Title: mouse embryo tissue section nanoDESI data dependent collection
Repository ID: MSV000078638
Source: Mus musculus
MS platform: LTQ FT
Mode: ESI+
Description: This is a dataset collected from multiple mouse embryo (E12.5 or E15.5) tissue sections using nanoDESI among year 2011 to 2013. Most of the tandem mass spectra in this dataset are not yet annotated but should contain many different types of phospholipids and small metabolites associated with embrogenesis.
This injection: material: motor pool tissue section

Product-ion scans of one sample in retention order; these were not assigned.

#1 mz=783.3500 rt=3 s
+++, over 33% | 723.510, 724.488
++, 8 to 33% | 599.474
+, up to 8% | 577.507, 600.598

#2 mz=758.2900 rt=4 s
+++, over 33% | 697.530, 698.443
++, 8 to 33% | 573.665
+, up to 8% | 574.631, 699.408

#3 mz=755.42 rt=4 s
+++, over 33% | 695.448
++, 8 to 33% | 571.539, 696.452
+, up to 8% | 549.485, 572.507, 697.495

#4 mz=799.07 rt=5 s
+++, over 33% | 739.513
++, 8 to 33% | 738.782, 740.529
+, up to 8% | 615.343, 673.574, 754.606, 755.514

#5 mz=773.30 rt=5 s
+++, over 33% | 713.484, 714.415
++, 8 to 33% | 648.561, 649.553, 712.855
+, up to 8% | 589.406, 590.385, 647.567, 729.468

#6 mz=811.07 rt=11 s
+++, over 33% | 750.512, 751.487, 752.580
++, 8 to 33% | 528.420, 627.535, 628.506, 749.836
+, up to 8% | 463.297, 465.376, 605.713, 626.549, 767.584, 768.613, 769.725

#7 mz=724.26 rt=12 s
+++, over 33% | 599.527, 600.503
++, 8 to 33% | 577.551
+, up to 8% | 415.336, 441.396, 578.688

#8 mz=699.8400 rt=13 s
+++, over 33% | 574.484
++, 8 to 33% | 552.535, 573.744, 575.539, 641.339
+, up to 8% | 415.328, 416.406, 517.562, 551.746, 553.632, 576.606, 600.503, 601.643, 639.421

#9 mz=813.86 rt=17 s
+++, over 33% | 463.289, 528.322, 753.478, 755.508, 769.441
++, 8 to 33% | 349.236, 443.428, 464.326, 465.383, 485.170, 508.355, 529.347, 530.410, 556.266, 629.605, 752.865, 754.525, 770.560, 771.634
+, up to 8% | 486.199, 673.819, 756.632

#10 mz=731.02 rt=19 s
+++, over 33% | 670.407, 671.396
++, 8 to 33% | 546.514, 669.556
+, up to 8% | 524.491, 545.604, 547.484, 631.521, 633.643, 672.563

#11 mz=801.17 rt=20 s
+++, over 33% | 740.470, 741.421
++, 8 to 33% | 739.769, 742.530
+, up to 8% | 515.489, 544.360, 616.383, 617.374, 618.603, 675.526, 676.686, 677.715, 756.530, 757.511, 758.604

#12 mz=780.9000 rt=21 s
+++, over 33% | 721.415, 722.449
++, 8 to 33% | 597.555, 598.588, 720.766
+, up to 8% | 575.501
